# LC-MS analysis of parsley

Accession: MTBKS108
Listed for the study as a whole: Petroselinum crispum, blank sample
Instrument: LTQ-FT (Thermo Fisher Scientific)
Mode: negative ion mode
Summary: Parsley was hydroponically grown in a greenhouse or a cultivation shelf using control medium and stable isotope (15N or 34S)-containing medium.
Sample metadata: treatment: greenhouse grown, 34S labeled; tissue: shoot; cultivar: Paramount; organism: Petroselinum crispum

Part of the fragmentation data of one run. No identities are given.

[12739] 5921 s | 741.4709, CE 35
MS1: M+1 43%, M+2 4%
277.2752 14
505.2786 100
595.4315 4

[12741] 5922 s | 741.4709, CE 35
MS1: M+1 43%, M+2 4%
277.2567 16
278.2344 3
279.0773 3
412.3401 15
413.2689 3
414.3154 2
487.4225 2
505.1925 100
506.3128 59
595.5637 4
596.6184 6
724.1919 5

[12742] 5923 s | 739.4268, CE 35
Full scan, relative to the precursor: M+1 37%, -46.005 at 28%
277.3463 7
279.3050 34
433.3796 6
458.3332 4
459.4833 9
477.4861 3
580.4111 4
678.8566 8
690.8251 3
693.2639 100
695.3298 3
703.0306 7
718.7515 2
721.4133 8

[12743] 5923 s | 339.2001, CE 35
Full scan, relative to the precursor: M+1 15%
170.0018 6
182.9545 100
184.0671 89
185.1141 4
197.1130 9
225.0413 2
239.2569 3
254.9589 3
267.1440 2
271.3195 4
275.3281 10
276.3388 2
279.0662 3
285.1133 3
295.3239 13
297.3224 2
320.1877 2
321.2278 26
323.4011 5

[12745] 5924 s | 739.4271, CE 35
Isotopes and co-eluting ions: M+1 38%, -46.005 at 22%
277.2347 17
279.1983 47
415.2394 4
433.2955 4
459.5271 6
505.5690 3
592.4316 3
603.1024 2
607.2774 3
631.0817 4
647.6664 2
650.5661 2
678.6101 4
687.2291 6
693.1493 100
695.2904 6
703.4666 3
721.0059 8

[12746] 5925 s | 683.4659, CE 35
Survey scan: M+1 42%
211.2159 3
275.2370 3
277.2560 100
287.1423 4
323.3223 2
405.2697 3
423.2789 20
439.4268 4
447.2352 2
467.4974 3
513.4523 2
571.7579 3
586.5965 4
623.5473 6
637.0229 3
639.3212 7
641.6965 4
656.2357 2
660.2709 3
664.1735 5
665.0881 9
665.7812 5
666.5007 3

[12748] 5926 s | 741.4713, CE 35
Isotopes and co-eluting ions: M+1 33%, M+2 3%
277.2734 12
412.2228 13
413.0194 3
487.3711 2
505.2979 100
506.4174 54
595.3470 4
596.4283 2
697.9105 2
724.3947 3

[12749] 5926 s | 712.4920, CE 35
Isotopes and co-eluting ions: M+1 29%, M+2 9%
253.2671 100
281.3094 12
293.0212 5
311.2263 5
342.9803 7
351.0599 5
420.1276 8
445.3093 9
448.2028 10
449.6522 5
450.4047 26
456.1540 12
457.2195 14
458.2672 6
459.1992 46
460.4323 7
464.7198 6
465.5261 9
476.2313 16
539.2675 8
566.2903 7
595.2858 6
617.4432 11
624.4247 5
644.3812 6
653.5455 6
658.3938 4
665.1533 9
671.0580 7
676.6839 6
678.2873 6
691.9067 8
692.8407 20
693.7526 8
697.1735 7
697.7834 5

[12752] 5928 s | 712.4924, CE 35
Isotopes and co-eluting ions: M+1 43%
253.2819 29
279.2518 100
281.0018 23
281.8331 4
283.1963 2
327.3853 4
393.0845 5
449.3230 4
450.1699 9
458.2382 5
459.2754 28
460.3312 7
475.8480 3
476.5452 8
528.2471 2
536.8312 3
562.0585 8
575.8397 2
598.5778 4
612.2305 4
657.5108 3
666.0626 2
668.1520 8
691.8314 2
693.1953 9
694.5652 6

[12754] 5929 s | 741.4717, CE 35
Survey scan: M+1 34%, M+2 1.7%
277.2867 12
278.3026 2
412.2664 19
413.2391 3
487.3582 3
505.2416 100
506.2977 59
596.4039 4
698.3377 2
723.5126 2

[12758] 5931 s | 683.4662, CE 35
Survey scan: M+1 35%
212.1564 3
241.2355 2
255.2106 28
277.1945 100
342.1865 2
383.3909 3
423.3112 12
447.3541 5
509.3342 2
545.3203 3
551.5477 3
607.4333 3
623.2458 2
629.8483 3
636.9326 3
639.4756 5
654.6721 2
662.9343 3
664.4235 5
665.3729 8

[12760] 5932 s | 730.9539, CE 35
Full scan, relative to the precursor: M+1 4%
271.1040 16
278.1023 13
279.2076 23
281.1891 53
281.9054 24
287.1015 16
330.9884 27
381.0984 42
400.2343 20
411.6540 18
450.4938 14
453.3751 12
463.3808 46
465.2353 15
469.2831 10
479.4894 10
496.2632 17
531.1592 100
531.8945 9
556.2773 16
580.9343 10
644.3565 11
647.8409 14
651.9510 19
653.3575 16
659.5027 13
662.4322 16
667.5916 12
671.4658 17
684.2905 68
686.9310 25
690.1899 29
703.4747 17
713.2281 93
713.8848 22
715.5505 24

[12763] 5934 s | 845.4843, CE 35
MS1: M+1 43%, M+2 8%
535.5037 5
553.4985 13
681.5388 7
699.5485 100
781.0648 35
800.7114 3

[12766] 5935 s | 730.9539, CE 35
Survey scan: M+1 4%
218.9742 17
241.2368 15
268.9683 10
270.0860 11
279.2824 18
281.2236 37
322.3481 10
331.1190 21
431.0638 39
469.2088 18
475.3758 13
481.0814 20
530.9738 61
532.5984 15
544.9844 25
581.2680 33
599.0357 20
625.1458 30
646.1476 9
653.8586 9
654.7914 7
663.1258 19
669.9802 22
671.6365 21
684.2728 55
686.9398 36
687.7866 7
693.2062 9
694.4568 8
696.0244 34
702.7358 8
710.7914 13
712.5710 47
713.6420 100
714.9049 8
715.5477 20

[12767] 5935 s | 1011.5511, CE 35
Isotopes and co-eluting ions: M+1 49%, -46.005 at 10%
413.4514 78
447.4797 26
458.4473 46
573.6023 31
585.8187 44
681.1084 29
682.1098 68
760.5794 100
767.0240 26
819.8683 78
865.3296 46
867.2803 37
927.6526 77
950.3446 23
952.9982 34
966.6377 37
993.5229 36
1006.7600 79

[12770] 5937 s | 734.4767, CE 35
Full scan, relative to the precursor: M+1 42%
268.2349 2
271.0563 3
277.2278 100
437.3422 3
474.4480 19
481.2313 14
482.3032 7
489.3786 3
549.8019 3
617.7538 3
634.0009 2
644.2415 2
648.5521 2
650.3895 4
654.4235 7
656.0264 3
674.1258 4
674.8221 3
675.8190 4
690.7090 3
692.6100 4
713.9609 2
715.5347 2
716.5519 11
731.8616 3

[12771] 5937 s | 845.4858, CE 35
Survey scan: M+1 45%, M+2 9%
535.4774 4
553.5350 10
681.5707 7
699.4466 100
780.9916 43
801.0499 3
825.0798 2
827.2482 3
829.3487 3

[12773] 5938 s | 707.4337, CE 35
211.0489 21
253.1557 3
277.2088 100
279.2515 64
428.7937 2
429.3956 16
443.5408 3
445.3237 11
447.3151 10
465.7511 3
477.5046 2
513.2772 4
521.3395 3
541.8452 5
547.6392 2
563.1628 4
581.3323 2
603.3658 6
610.6431 3
621.2204 3
644.9557 4
645.7056 3
647.0727 9
647.8976 3
648.8406 6
649.8206 5
661.0331 9
662.6249 9
663.4801 6
666.9764 3
669.3596 4
671.5603 8
687.0899 5
688.7346 17
689.5867 22
690.3369 3

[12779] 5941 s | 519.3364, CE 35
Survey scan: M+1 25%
265.0535 18
266.0461 2
463.5438 3
473.1777 3
475.3911 27
476.3351 13
501.3472 100
502.4527 40
503.4024 48
504.3157 20

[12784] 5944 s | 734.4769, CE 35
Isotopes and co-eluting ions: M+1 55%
277.2974 100
412.7864 3
453.2667 2
474.3872 15
481.3062 19
482.4684 5
619.7299 4
625.9849 3
672.2291 2
673.9035 5
674.8196 3
675.5375 3
687.9614 8
688.9957 5
689.8558 6
690.6379 4
715.8034 16
716.7999 6
717.5213 2

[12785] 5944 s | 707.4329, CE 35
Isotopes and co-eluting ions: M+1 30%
211.2250 23
253.2491 4
277.3346 100
279.3275 93
280.3500 3
281.1467 3
350.9791 4
427.2339 5
429.0036 13
443.0575 5
445.4218 13
447.2197 42
512.9778 15
533.6729 3
561.8126 3
565.4449 5
589.5244 2
603.0417 7
605.5045 7
608.7435 3
621.2348 4
622.8847 5
642.9301 3
645.3951 5
647.9006 7
661.8657 6
662.6629 9
663.3365 12
671.0389 14
672.6807 4
673.4544 3
685.6431 3
688.8439 21
689.5814 37
690.5779 3
692.5174 4

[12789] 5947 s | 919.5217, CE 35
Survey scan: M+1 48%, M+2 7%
413.4108 7
431.3130 6
487.3351 13
505.4005 20
755.4139 7
773.4478 100

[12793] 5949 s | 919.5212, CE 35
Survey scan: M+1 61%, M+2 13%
413.3390 6
431.3040 9
487.2791 12
505.3683 18
755.4984 5
773.4929 100

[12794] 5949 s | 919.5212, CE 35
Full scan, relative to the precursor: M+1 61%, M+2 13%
413.3451 4
414.3491 3
431.4668 6
432.4338 2
487.3914 5
488.3932 8
505.3287 17
506.3723 13
756.5730 6
773.6705 46
774.4938 100
902.9533 2

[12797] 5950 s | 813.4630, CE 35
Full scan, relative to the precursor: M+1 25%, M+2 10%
393.7373 4
493.5200 3
515.3502 2
523.9248 2
531.0637 4
533.2391 60
534.6675 27
535.4408 100
536.0897 9
543.1617 4
546.8196 2
551.4190 4
561.3134 44
562.3395 3
563.3347 23
564.4885 3
573.5437 3
581.1694 4
585.5158 3
605.2976 5
609.6979 2
681.7466 4
715.7295 3
745.4569 14
768.3859 6
769.1885 9
769.8199 5
781.4424 4
783.2636 5
793.1298 13
793.9789 2
795.3443 9

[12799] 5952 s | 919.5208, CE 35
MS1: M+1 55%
413.3421 4
431.3732 8
487.3182 13
505.3943 18
755.4747 4
773.5289 100

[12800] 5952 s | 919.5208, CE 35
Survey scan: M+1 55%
413.2661 8
414.3378 5
431.2910 9
432.3019 5
487.2409 6
488.4832 8
505.3172 13
506.3954 16
755.7233 3
756.4773 4
773.6002 37
774.4814 100

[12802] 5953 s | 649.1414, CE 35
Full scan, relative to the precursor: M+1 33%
255.1744 3
311.1931 4
319.0943 4
379.2269 2
395.1019 4
424.3911 3
445.2387 2
532.5159 2
561.7517 10
576.4965 3
586.5670 6
587.8433 5
591.6179 21
594.7555 10
603.6017 3
605.1942 100
613.5706 3
620.1750 3
630.5676 11
631.5779 16

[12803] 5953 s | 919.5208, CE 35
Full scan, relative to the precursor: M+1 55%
414.3038 3
432.4148 2
433.2902 3
487.4577 3
488.3386 5
489.4327 4
505.8886 12
507.4349 5
757.5952 4
773.4570 5
774.6769 43
775.5755 100

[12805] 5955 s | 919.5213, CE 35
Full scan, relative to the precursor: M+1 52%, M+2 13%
413.2865 4
414.2894 4
431.3364 6
432.3884 5
487.3542 8
488.4007 9
505.3776 17
506.4056 13
756.5715 6
773.6026 50
774.4677 100
